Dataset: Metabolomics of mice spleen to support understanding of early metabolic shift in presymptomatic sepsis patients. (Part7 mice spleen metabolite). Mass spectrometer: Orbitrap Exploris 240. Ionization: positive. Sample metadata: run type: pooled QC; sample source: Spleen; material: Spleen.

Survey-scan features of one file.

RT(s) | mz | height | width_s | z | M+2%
359 | 451.266 | 2.7e5 | 3 | - | -
360 | 225.121 | 2.4e6 | 3 | - | -
360 | 405.271 | 2.2e6 | 3 | - | -
360 | 362.164 | 2.1e6 | 3 | 2 | -
360 | 255.131 | 1.1e6 | 3 | - | -
360 | 256.175 | 7.9e5 | 3 | - | -
360 | 215.139 | 6.9e5 | 3 | - | -
360 | 120.065 | 5.7e5 | 3 | - | -
360 | 133.086 | 5.5e5 | 3 | - | -
360 | 415.219 | 4.9e5 | 3 | - | -
360 | 405.680 | 4.9e5 | 3 | - | -
360 | 658.673 | 4.5e5 | 3 | - | -
360 | 782.427 | 2.8e5 | 3 | - | -
360 | 457.241 | 2.8e5 | 3 | - | -
360 | 274.212 | 1.1e6 | 3 | - | -
360 | 507.269 | 1.1e6 | 3 | 2 | -
360 | 269.096 | 6.0e5 | 3 | - | -
360 | 723.321 | 4.4e5 | 3 | - | -
360 | 359.229 | 3.6e5 | 5 | - | -
360 | 251.106 | 3.3e5 | 3 | - | -
361 | 219.134 | 2.6e6 | 3 | - | -
361 | 708.404 | 1.8e6 | 3 | 1 | 10
361 | 269.111 | 1.4e6 | 3 | - | -
361 | 229.118 | 1.3e6 | 3 | - | -
361 | 576.009 | 1.3e6 | 3 | 3 | -
361 | 201.123 | 9.5e5 | 3 | - | -
361 | 595.016 | 7.9e5 | 3 | 3 | -
361 | 646.716 | 7.7e5 | 3 | 3 | -
361 | 371.265 | 6.1e5 | 3 | - | -
361 | 304.187 | 5.3e5 | 3 | - | -
361 | 289.116 | 4.5e5 | 3 | - | -
361 | 347.054 | 3.8e5 | 3 | - | -
361 | 324.189 | 3.5e5 | 3 | - | -
361 | 450.215 | 3.4e5 | 3 | - | -
361 | 212.092 | 3.2e5 | 3 | - | -
362 | 302.207 | 1.3e6 | 3 | 1 | -
362 | 334.140 | 9.2e5 | 3 | - | -
362 | 521.302 | 7.1e5 | 3 | - | -
362 | 521.552 | 6.6e5 | 2 | - | -
362 | 345.213 | 6.2e5 | 3 | - | -
362 | 221.095 | 6.2e5 | 2 | - | -
362 | 293.117 | 5.4e5 | 2 | - | -
362 | 616.666 | 3.8e5 | 3 | 3 | -
362 | 864.012 | 3.0e5 | 3 | - | -
362 | 104.053 | 1.2e6 | 3 | - | -
362 | 296.158 | 1.0e6 | 3 | - | -
362 | 310.140 | 8.4e5 | 3 | - | -
362 | 744.087 | 7.4e5 | 3 | 3 | -
362 | 581.869 | 4.8e5 | 3 | 2 | -
362 | 391.730 | 3.7e5 | 3 | - | -
362 | 488.320 | 3.5e5 | 3 | - | -
362 | 373.244 | 3.4e5 | 3 | - | -
362 | 502.323 | 3.4e5 | 3 | - | -
362 | 368.229 | 3.3e5 | 3 | - | -
363 | 257.093 | 2.3e6 | 3 | - | -
363 | 292.133 | 1.9e6 | 3 | - | -
363 | 596.775 | 1.5e6 | 3 | 2 | -
363 | 410.227 | 1.2e6 | 3 | 2 | -
363 | 218.085 | 1.2e6 | 3 | - | -
363 | 116.071 | 9.6e5 | 17 | - | -
363 | 654.358 | 9.1e5 | 3 | 1 | -
363 | 189.106 | 6.4e5 | 3 | - | -
363 | 428.786 | 4.4e5 | 3 | - | -
363 | 661.360 | 3.9e5 | 3 | - | -
363 | 437.276 | 3.5e5 | 3 | - | -
363 | 313.186 | 3.4e5 | 4 | - | -
363 | 172.079 | 3.3e5 | 3 | - | -
363 | 677.328 | 3.3e5 | 2 | 2 | -
363 | 541.298 | 3.0e5 | 3 | - | -
363 | 604.366 | 2.9e5 | 3 | - | -
363 | 398.719 | 2.9e5 | 5 | - | -
364 | 516.778 | 2.8e6 | 3 | 2 | -
364 | 275.100 | 2.5e6 | 3 | - | -
364 | 350.171 | 1.3e6 | 4 | 1 | -
364 | 681.404 | 1.2e6 | 3 | 1 | -
364 | 260.160 | 1.1e6 | 3 | - | -
364 | 166.086 | 1.0e6 | 3 | 1 | -
364 | 499.785 | 8.5e5 | 3 | 2 | -
364 | 456.767 | 7.3e5 | 3 | 2 | -
364 | 641.362 | 7.1e5 | 3 | 1 | -
364 | 292.171 | 6.9e5 | 3 | - | -
364 | 652.367 | 5.1e5 | 3 | 3 | -
364 | 583.336 | 5.0e5 | 4 | - | -
364 | 686.360 | 4.6e5 | 3 | 2 | -
364 | 621.043 | 3.8e5 | 4 | 3 | -
364 | 453.258 | 3.6e5 | 2 | - | -
364 | 402.234 | 3.3e5 | 3 | - | -
364 | 416.231 | 3.2e5 | 4 | - | -
364 | 207.113 | 3.2e5 | 3 | - | -
364 | 949.532 | 3.1e5 | 5 | - | -
364 | 644.343 | 2.8e5 | 3 | - | -
364 | 491.260 | 1.9e6 | 3 | - | -
364 | 633.359 | 1.7e6 | 3 | 3 | -
364 | 413.240 | 7.4e5 | 4 | 1 | -
364 | 435.271 | 7.3e5 | 3 | - | -
364 | 407.266 | 7.0e5 | 3 | - | -
364 | 606.877 | 6.4e5 | 3 | - | -
364 | 817.946 | 6.1e5 | 3 | 2 | -
364 | 694.376 | 5.1e5 | 3 | 2 | -
364 | 657.038 | 4.5e5 | 3 | 3 | -
364 | 682.892 | 4.1e5 | 3 | - | -
364 | 344.181 | 4.0e5 | 4 | - | -
364 | 376.724 | 3.8e5 | 3 | - | -
364 | 189.123 | 3.4e5 | 3 | - | -
364 | 416.287 | 3.4e5 | 3 | - | -
365 | 302.111 | 2.5e6 | 3 | 1 | -
365 | 700.068 | 2.3e6 | 5 | 3 | -
365 | 302.219 | 1.9e6 | 3 | - | -
365 | 543.387 | 1.8e6 | 3 | 1 | -
365 | 263.103 | 1.2e6 | 3 | - | -
365 | 675.727 | 9.7e5 | 3 | 3 | -
365 | 638.031 | 9.3e5 | 3 | 3 | -
365 | 347.208 | 8.6e5 | 2 | - | -
365 | 251.137 | 5.3e5 | 12 | - | -
365 | 676.728 | 3.5e5 | 3 | - | -
366 | 300.199 | 1.1e6 | 3 | 2 | -
366 | 743.372 | 9.8e5 | 3 | 1 | -
366 | 371.229 | 9.2e5 | 4 | 1 | -
366 | 318.148 | 6.9e5 | 4 | - | -
366 | 584.304 | 4.6e5 | 3 | - | -
366 | 400.184 | 3.5e5 | 4 | - | -
366 | 430.266 | 3.2e5 | 3 | - | -
366 | 213.160 | 2.8e6 | 3 | - | -
366 | 354.200 | 2.6e6 | 3 | - | -
366 | 378.202 | 2.0e6 | 6 | 1 | -
366 | 420.911 | 2.0e6 | 3 | 3 | -
366 | 603.574 | 1.6e6 | 3 | - | -
366 | 603.323 | 1.2e6 | 3 | 2 | -
366 | 804.095 | 1.1e6 | 3 | 3 | -
366 | 599.391 | 1.1e6 | 3 | 1 | -
366 | 560.366 | 1.0e6 | 3 | - | -
366 | 758.407 | 1.0e6 | 3 | 3 | -
366 | 532.253 | 9.7e5 | 3 | 2 | -
366 | 314.207 | 9.4e5 | 5 | - | -
366 | 277.118 | 8.0e5 | 3 | - | -
366 | 316.127 | 6.5e5 | 3 | - | -
366 | 604.075 | 4.9e5 | 3 | - | -
366 | 613.800 | 4.3e5 | 3 | 2 | -
366 | 419.752 | 3.9e5 | 3 | - | -
366 | 569.309 | 3.8e5 | 3 | - | -
366 | 405.727 | 3.6e5 | 3 | - | -
366 | 279.080 | 2.7e5 | 3 | - | -
367 | 359.265 | 2.5e6 | 5 | 1 | -
367 | 261.145 | 1.6e6 | 3 | - | -
367 | 892.517 | 7.4e5 | 4 | - | -
367 | 435.224 | 5.5e5 | 3 | - | -
367 | 498.741 | 4.8e5 | 3 | - | -
367 | 545.623 | 4.0e5 | 3 | - | -
367 | 724.079 | 3.2e5 | 3 | - | -
367 | 222.149 | 3.0e5 | 3 | - | -
368 | 223.108 | 2.9e6 | 3 | - | -
368 | 699.406 | 1.7e6 | 3 | 3 | -
368 | 666.383 | 1.4e6 | 3 | 3 | -
368 | 310.140 | 1.2e6 | 3 | - | -
368 | 525.057 | 9.0e5 | 3 | - | -
368 | 524.806 | 8.2e5 | 3 | 2 | -
368 | 225.121 | 7.0e5 | 4 | - | -
368 | 892.718 | 6.7e5 | 3 | - | -
368 | 313.187 | 6.4e5 | 3 | - | -
368 | 892.317 | 6.3e5 | 3 | - | -
368 | 375.214 | 5.5e5 | 3 | - | -
368 | 743.933 | 5.5e5 | 3 | - | -
368 | 322.176 | 5.0e5 | 3 | - | -
368 | 387.296 | 4.3e5 | 8 | - | -
368 | 487.324 | 4.2e5 | 4 | - | -
368 | 625.367 | 3.8e5 | 3 | - | -
368 | 892.919 | 3.7e5 | 3 | - | -
368 | 376.187 | 3.6e5 | 3 | - | -
368 | 743.766 | 3.3e5 | 2 | - | -
368 | 902.516 | 3.3e5 | 3 | - | -
368 | 276.134 | 1.9e6 | 3 | 1 | -
368 | 132.102 | 1.1e6 | 3 | - | -
368 | 185.071 | 9.2e5 | 3 | - | -
368 | 283.176 | 7.1e5 | 3 | - | -
368 | 419.242 | 4.5e5 | 4 | - | -
368 | 171.113 | 4.0e5 | 3 | - | -
368 | 357.213 | 3.9e5 | 9 | - | -
368 | 515.330 | 3.8e5 | 3 | - | -
368 | 551.804 | 3.2e5 | 3 | - | -
369 | 374.169 | 2.8e6 | 3 | - | -
369 | 579.275 | 2.4e6 | 3 | - | -
369 | 159.065 | 2.2e6 | 4 | - | -
369 | 284.101 | 2.2e6 | 3 | - | -
369 | 492.281 | 1.2e6 | 3 | - | -
369 | 640.839 | 1.2e6 | 3 | 2 | -
369 | 441.228 | 1.1e6 | 3 | - | -
369 | 159.092 | 1.0e6 | 3 | - | -
369 | 414.236 | 9.3e5 | 3 | - | -
369 | 507.244 | 5.6e5 | 3 | - | -
369 | 707.738 | 5.6e5 | 3 | 3 | -
369 | 602.333 | 5.0e5 | 3 | - | -
369 | 314.181 | 4.7e5 | 3 | - | -
369 | 463.746 | 3.9e5 | 3 | - | -
369 | 288.192 | 3.0e5 | 5 | - | -
369 | 701.719 | 2.8e5 | 7 | - | -
370 | 714.451 | 2.7e6 | 3 | 1 | -
370 | 295.165 | 2.6e6 | 3 | 1 | -
370 | 773.762 | 2.2e6 | 3 | 3 | -
370 | 461.334 | 1.9e6 | 3 | - | -
370 | 253.152 | 1.6e6 | 3 | - | -
